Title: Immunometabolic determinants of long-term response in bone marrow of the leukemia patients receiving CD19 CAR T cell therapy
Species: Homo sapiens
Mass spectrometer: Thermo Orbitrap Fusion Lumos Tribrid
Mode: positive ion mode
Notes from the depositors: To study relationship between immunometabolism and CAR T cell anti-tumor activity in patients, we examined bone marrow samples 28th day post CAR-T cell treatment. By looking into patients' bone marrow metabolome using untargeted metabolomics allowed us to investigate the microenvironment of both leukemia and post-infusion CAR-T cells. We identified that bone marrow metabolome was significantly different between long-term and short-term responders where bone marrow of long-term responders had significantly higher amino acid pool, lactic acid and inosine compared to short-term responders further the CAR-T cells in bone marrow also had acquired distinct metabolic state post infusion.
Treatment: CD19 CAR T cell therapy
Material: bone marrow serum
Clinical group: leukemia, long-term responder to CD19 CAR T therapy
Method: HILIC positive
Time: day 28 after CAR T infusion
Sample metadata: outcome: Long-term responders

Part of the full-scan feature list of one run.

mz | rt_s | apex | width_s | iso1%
97.991 | 640 | 5.4e5 | 12 | -
126.136 | 643 | 1.1e6 | 35 | -
165.965 | 644 | 2.2e5 | 62 | -
126.091 | 647 | 3.7e5 | 23 | -
163.968 | 647 | 3.7e5 | 64 | -
204.995 | 648 | 2.5e5 | 65 | -
140.006 | 648 | 2.1e5 | 17 | -
80.131 | 649 | 7.2e5 | 10 | -
125.107 | 650 | 6.5e5 | 11 | -
356.941 | 651 | 2.0e5 | 53 | -
391.284 | 654 | 2.6e5 | 127 | -
97.991 | 656 | 8.4e5 | 13 | -
140.007 | 656 | 2.4e5 | 16 | -
167.964 | 657 | 1.6e5 | 25 | -
218.934 | 657 | 1.7e5 | 91 | -
140.008 | 658 | 2.1e5 | 18 | -
141.005 | 660 | 7.6e5 | 43 | -
202.000 | 660 | 1.7e5 | 3 | -
256.965 | 660 | 9.3e5 | 42 | -
125.107 | 660 | 6.2e5 | 7 | -
139.018 | 660 | 3.6e5 | 42 | -
126.091 | 662 | 4.0e5 | 8 | -
198.989 | 663 | 3.7e5 | 65 | -
316.002 | 663 | 2.8e5 | 38 | -
126.136 | 663 | 1.0e6 | 3 | -
309.992 | 663 | 2.1e5 | 113 | -
298.995 | 664 | 2.3e5 | 35 | -
274.975 | 665 | 3.0e5 | 38 | -
295.028 | 665 | 1.9e5 | 69 | -
126.091 | 666 | 3.9e5 | 2 | -
420.971 | 666 | 3.0e5 | 38 | -
140.008 | 666 | 1.8e5 | 25 | -
139.988 | 667 | 5.8e5 | 19 | -
262.982 | 668 | 1.5e6 | 98 | -
338.968 | 668 | 1.3e6 | 48 | -
97.991 | 668 | 9.0e5 | 14 | -
126.091 | 669 | 3.7e5 | 5 | -
118.086 | 670 | 3.6e5 | 47 | -
89.060 | 671 | 3.4e5 | 115 | -
222.005 | 672 | 3.2e5 | 67 | -
126.136 | 672 | 1.0e6 | 8 | -
140.007 | 673 | 2.3e5 | 12 | -
139.988 | 673 | 5.9e5 | 3 | -
344.985 | 673 | 2.9e5 | 89 | -
199.999 | 673 | 1.9e5 | 55 | -
256.176 | 674 | 2.0e5 | 120 | -
158.972 | 675 | 1.6e5 | 57 | -
173.079 | 676 | 1.8e6 | 81 | 6
125.107 | 676 | 7.4e5 | 8 | -
245.100 | 676 | 2.9e5 | 58 | -
261.131 | 676 | 2.9e5 | 80 | 13
201.073 | 676 | 2.1e5 | 60 | -
257.163 | 676 | 1.6e5 | 45 | -
80.131 | 677 | 7.2e5 | 15 | -
223.118 | 677 | 3.9e5 | 127 | 12
97.991 | 678 | 6.9e5 | 3 | -
218.108 | 678 | 2.1e5 | 51 | -
126.136 | 679 | 1.0e6 | 17 | -
139.988 | 681 | 5.3e5 | 4 | -
97.991 | 681 | 7.0e5 | 3 | -
236.184 | 682 | 9.3e5 | 291 | 10
139.988 | 683 | 5.4e5 | 4 | -
89.060 | 685 | 4.0e5 | 57 | -
240.144 | 685 | 2.9e5 | 106 | -
139.988 | 686 | 5.2e5 | 5 | -
97.991 | 688 | 6.4e5 | 6 | -
151.097 | 689 | 1.6e6 | 150 | -
126.091 | 690 | 3.8e5 | 20 | -
186.995 | 691 | 3.2e5 | 111 | -
126.136 | 691 | 1.1e6 | 2 | -
80.131 | 691 | 7.1e5 | 6 | -
97.991 | 691 | 5.8e5 | 10 | -
278.954 | 691 | 3.0e5 | 106 | -
133.086 | 692 | 2.1e5 | 124 | -
196.126 | 692 | 3.2e5 | 129 | -
283.225 | 692 | 2.0e5 | 81 | -
149.023 | 693 | 1.8e5 | 130 | -
247.008 | 694 | 1.6e5 | 92 | -
149.060 | 694 | 1.8e5 | 130 | -
141.005 | 695 | 4.5e5 | 17 | -
341.266 | 695 | 1.9e5 | 26 | -
87.044 | 695 | 1.9e5 | 151 | -
284.171 | 695 | 2.2e5 | 126 | -
80.131 | 696 | 7.3e5 | 5 | -
336.311 | 696 | 1.9e5 | 44 | -
335.279 | 697 | 3.1e5 | 219 | -
261.243 | 697 | 1.8e5 | 48 | -
74.096 | 698 | 6.2e5 | 10 | -
308.280 | 698 | 4.5e5 | 151 | -
168.123 | 698 | 2.6e5 | 120 | -
371.316 | 698 | 2.4e5 | 142 | -
269.210 | 698 | 1.8e5 | 134 | -
227.201 | 698 | 1.7e5 | 52 | -
305.269 | 699 | 2.7e5 | 241 | 20
104.992 | 699 | 7.6e5 | 24 | -
319.284 | 701 | 1.8e5 | 54 | -
98.975 | 701 | 5.5e5 | 14 | -
126.091 | 701 | 3.9e5 | 38 | -
352.306 | 701 | 3.2e5 | 155 | -
274.274 | 701 | 2.4e5 | 47 | -
291.253 | 702 | 6.7e5 | 131 | 19
118.086 | 702 | 4.0e5 | 29 | -
80.131 | 702 | 7.0e5 | 14 | -
126.136 | 703 | 1.1e6 | 12 | -
239.149 | 704 | 8.4e5 | 161 | -
126.136 | 705 | 1.0e6 | 4 | -
126.136 | 712 | 1.1e6 | 5 | -
80.131 | 715 | 6.8e5 | 11 | 5
126.136 | 717 | 9.9e5 | 23 | -
74.096 | 723 | 7.0e5 | 8 | -
118.086 | 723 | 3.9e5 | 16 | -
80.131 | 724 | 6.5e5 | 5 | -
124.087 | 725 | 2.8e5 | 8 | -
663.454 | 726 | 7.9e5 | 12 | 46
144.982 | 726 | 3.0e5 | 38 | -
680.480 | 726 | 2.8e5 | 12 | 43
537.395 | 726 | 1.8e5 | 12 | 36
142.948 | 731 | 2.0e5 | 65 | -
83.060 | 733 | 5.5e5 | 8 | -
124.087 | 733 | 3.2e5 | 5 | -
74.096 | 733 | 7.5e5 | 8 | -
241.023 | 734 | 4.3e5 | 75 | -
236.998 | 734 | 2.5e5 | 70 | -
80.131 | 735 | 6.5e5 | 10 | -
83.060 | 737 | 5.5e5 | 5 | 6
118.086 | 739 | 3.5e5 | 18 | -
126.136 | 740 | 9.7e5 | 14 | -
104.107 | 742 | 2.4e5 | 21 | -
80.131 | 744 | 6.1e5 | 6 | -
74.096 | 748 | 7.6e5 | 12 | -
118.086 | 748 | 3.2e5 | 5 | -
124.087 | 750 | 3.7e5 | 16 | -
118.086 | 753 | 3.2e5 | 2 | -
74.096 | 754 | 8.4e5 | 7 | -
124.087 | 754 | 3.7e5 | 3 | -
83.060 | 755 | 6.0e5 | 11 | 6
146.980 | 758 | 1.8e5 | 119 | -
178.290 | 758 | 1.7e5 | 3 | -
80.131 | 759 | 5.9e5 | 5 | -
124.087 | 761 | 4.1e5 | 3 | -
124.087 | 763 | 4.0e5 | 5 | -
126.136 | 765 | 9.4e5 | 17 | -
74.096 | 765 | 8.5e5 | 11 | -
104.107 | 765 | 3.8e5 | 12 | -
80.131 | 765 | 6.3e5 | 7 | -
83.060 | 766 | 6.3e5 | 7 | -
122.096 | 766 | 3.0e5 | 50 | -
178.290 | 767 | 1.9e5 | 2 | -
81.045 | 770 | 3.7e5 | 50 | -
124.087 | 771 | 4.5e5 | 5 | -
118.086 | 772 | 3.4e5 | 21 | -
80.131 | 773 | 6.4e5 | 7 | 5
104.107 | 773 | 5.5e5 | 9 | -
126.136 | 777 | 9.4e5 | 12 | -
83.060 | 777 | 6.7e5 | 7 | -
144.982 | 777 | 3.7e5 | 101 | -
80.131 | 777 | 6.6e5 | 16 | -
81.045 | 779 | 3.7e5 | 15 | -
83.060 | 780 | 6.7e5 | 4 | -
74.096 | 781 | 1.0e6 | 18 | -
124.087 | 781 | 5.0e5 | 11 | -
104.107 | 781 | 4.4e5 | 7 | -
122.096 | 781 | 3.4e5 | 16 | -
408.309 | 781 | 2.4e5 | 116 | -
162.907 | 782 | 3.4e5 | 92 | -
114.091 | 783 | 3.2e5 | 20 | -
124.087 | 784 | 5.2e5 | 5 | -
126.136 | 787 | 9.6e5 | 7 | -
122.096 | 787 | 3.5e5 | 4 | -
74.096 | 790 | 1.0e6 | 5 | -
126.136 | 790 | 1.0e6 | 7 | -
83.060 | 790 | 7.0e5 | 8 | -
104.107 | 790 | 6.7e5 | 13 | -
124.087 | 790 | 5.7e5 | 8 | -
264.173 | 792 | 1.9e5 | 48 | -
83.060 | 792 | 7.1e5 | 3 | -
266.173 | 792 | 3.0e5 | 130 | -
122.096 | 793 | 3.8e5 | 5 | -
114.091 | 794 | 3.2e5 | 5 | -
124.087 | 797 | 5.9e5 | 3 | -
74.096 | 798 | 1.1e6 | 13 | -
126.136 | 798 | 9.2e5 | 3 | -
81.045 | 798 | 4.0e5 | 14 | -
80.131 | 799 | 6.5e5 | 24 | -
104.107 | 801 | 7.4e5 | 3 | 4
124.087 | 801 | 5.9e5 | 3 | -
83.060 | 803 | 8.0e5 | 8 | -
114.091 | 804 | 3.8e5 | 2 | -
178.290 | 805 | 2.1e5 | 5 | -
124.087 | 806 | 5.8e5 | 5 | -
122.096 | 806 | 4.1e5 | 6 | -
74.096 | 807 | 1.1e6 | 6 | -
104.107 | 808 | 6.7e5 | 9 | -
126.136 | 810 | 9.6e5 | 8 | -
114.091 | 813 | 3.9e5 | 10 | -
74.096 | 814 | 1.1e6 | 9 | -
126.136 | 816 | 8.6e5 | 3 | -
83.060 | 816 | 8.5e5 | 13 | -
122.096 | 820 | 4.7e5 | 14 | -
104.107 | 822 | 8.2e5 | 19 | -
